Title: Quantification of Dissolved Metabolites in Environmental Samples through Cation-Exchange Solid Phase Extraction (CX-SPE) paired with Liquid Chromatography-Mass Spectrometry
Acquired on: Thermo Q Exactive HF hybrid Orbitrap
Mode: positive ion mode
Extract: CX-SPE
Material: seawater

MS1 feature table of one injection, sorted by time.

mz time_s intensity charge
540.535 213 3.0e4 -
175.098 213 1.9e4 -
183.113 213 1.9e4 -
105.034 213 1.7e4 -
61.068 213 1.5e4 -
112.062 214 2.9e4 -
216.095 214 2.8e4 -
406.057 214 2.4e4 -
209.013 214 1.7e4 -
180.113 214 1.7e4 -
280.170 214 1.6e4 -
416.215 214 1.5e4 -
126.077 215 3.3e4 -
108.081 216 2.1e4 -
94.053 216 2.0e4 -
218.211 216 1.9e4 -
147.055 216 2.8e4 -
209.129 217 2.4e4 -
204.124 217 1.9e4 -
422.202 217 1.7e4 -
151.012 217 1.6e4 -
104.037 218 7.4e4 -
445.667 218 2.2e4 -
144.081 218 2.0e4 -
152.068 218 1.9e4 -
101.108 218 1.6e4 -
125.079 219 5.2e4 -
100.087 219 2.9e4 -
226.108 219 2.5e4 -
170.078 219 2.3e4 -
198.112 219 1.9e4 -
251.223 219 1.8e4 -
439.211 219 1.5e4 -
245.095 219 1.4e4 -
139.050 220 7.1e4 -
294.952 220 4.8e4 -
97.084 220 4.3e4 -
474.144 220 2.6e4 -
224.128 220 2.3e4 -
443.032 220 1.8e4 -
275.104 220 1.5e4 -
180.160 221 3.2e4 -
506.206 221 2.4e4 -
150.091 221 2.4e4 -
202.108 221 1.7e4 -
108.069 222 2.0e4 -
125.043 222 1.8e4 -
131.082 223 2.3e4 -
261.121 223 2.0e4 -
216.066 223 1.9e4 -
695.145 223 1.9e4 -
164.107 223 1.7e4 -
96.058 223 1.6e4 -
708.512 223 1.4e4 -
138.969 224 2.6e4 -
140.107 224 2.2e4 -
382.201 224 1.9e4 -
143.118 224 1.9e4 -
358.234 224 1.8e4 -
174.107 225 2.8e4 -
220.170 225 2.2e4 -
61.062 225 2.0e4 -
392.192 226 1.6e4 -
126.055 228 3.4e4 -
318.301 228 2.3e4 -
224.092 228 1.9e4 -
206.045 228 1.5e4 -
215.955 229 3.3e4 -
227.274 229 1.6e4 -
102.055 230 3.0e4 -
354.337 230 1.5e4 -
183.101 230 1.4e4 -
524.217 230 1.4e4 -
147.092 230 1.3e4 -
289.176 231 1.9e4 -
141.102 231 1.9e4 -
180.113 231 1.9e4 -
363.191 231 1.4e4 -
84.045 232 2.5e4 -
148.112 232 2.2e4 -
421.233 232 2.3e4 -
210.185 232 2.0e4 -
140.959 232 1.6e4 -
222.113 232 1.5e4 -
424.104 232 1.5e4 -
141.113 232 1.3e4 -
86.097 233 2.9e4 -
154.050 233 2.2e4 -
82.066 233 2.0e4 -
137.082 233 1.7e4 -
261.121 233 1.6e4 -
237.123 233 1.5e4 -
244.264 234 3.5e4 -
173.092 234 3.4e4 -
153.066 234 2.4e4 -
245.079 234 2.3e4 -
225.123 234 2.3e4 -
115.095 234 2.2e4 -
256.264 234 2.2e4 -
493.327 234 1.8e4 -
101.108 234 1.7e4 -
89.060 234 1.6e4 -
98.061 235 6.6e4 -
315.301 235 4.5e4 -
145.097 235 3.9e4 -
97.065 235 3.2e4 -
108.056 235 2.2e4 -
308.197 235 1.9e4 -
174.113 235 1.9e4 -
172.097 236 3.1e4 -
126.077 236 2.5e4 -
183.113 236 2.3e4 -
111.044 236 1.9e4 -
82.049 236 1.8e4 -
226.211 236 1.3e4 -
164.038 237 5.1e4 -
127.050 237 3.0e4 -
246.134 237 3.0e4 -
277.155 237 2.3e4 -
227.183 237 2.1e4 -
218.211 237 2.0e4 -
251.985 237 1.9e4 -
124.112 237 1.5e4 -
61.068 238 1.9e4 -
370.186 238 1.9e4 -
94.053 238 1.8e4 -
369.101 239 2.3e4 -
158.118 239 2.2e4 -
113.060 239 2.1e4 -
158.081 239 2.0e4 -
170.093 239 1.6e4 -
91.042 240 2.1e4 -
436.342 240 1.7e4 -
328.202 240 1.6e4 -
467.147 241 2.9e4 -
194.129 241 1.7e4 -
268.155 242 2.9e4 -
132.056 242 2.3e4 -
354.337 242 1.9e4 -
294.134 242 1.9e4 -
261.160 242 1.7e4 -
345.181 243 2.1e4 -
232.062 243 1.5e4 -
391.190 244 2.5e4 -
151.033 244 2.4e4 -
244.118 244 2.2e4 -
240.233 244 2.2e4 -
316.176 244 1.9e4 -
113.084 244 1.8e4 -
304.176 244 1.8e4 -
416.215 244 1.8e4 -
357.967 244 1.6e4 -
120.081 245 4.1e4 -
126.077 245 3.3e4 -
384.978 245 2.3e4 -
445.667 245 2.2e4 -
663.452 245 2.0e4 -
452.322 245 2.0e4 -
114.055 245 1.5e4 -
224.092 245 1.4e4 -
96.056 246 7.9e4 -
112.062 246 7.3e4 -
189.020 246 2.4e4 -
198.112 246 2.4e4 -
209.129 246 2.1e4 -
211.108 246 2.1e4 -
108.081 246 2.1e4 -
421.173 246 1.6e4 -
302.138 246 1.5e4 -
161.005 247 3.2e4 -
134.097 247 2.5e4 -
416.021 247 2.4e4 -
150.078 247 2.2e4 -
159.999 247 2.1e4 -
108.045 247 1.9e4 -
493.327 247 1.7e4 -
335.159 247 1.7e4 -
237.076 247 1.6e4 -
82.053 248 2.2e4 -
261.121 248 2.0e4 -
196.097 248 1.5e4 -
82.049 248 1.5e4 -
135.044 248 1.5e4 -
137.107 248 3.4e4 -
165.139 248 2.2e4 -
164.093 248 1.9e4 -
135.067 248 1.9e4 -
95.050 248 1.8e4 -
152.118 248 1.7e4 -
216.124 248 1.6e4 -
152.107 248 1.6e4 -
182.118 249 4.9e4 -
216.095 249 2.6e4 -
106.066 249 2.5e4 -
156.138 249 2.1e4 -
127.062 249 1.9e4 -
164.118 249 1.7e4 -
216.066 249 1.6e4 -
93.034 251 2.8e4 -
410.183 251 2.1e4 -
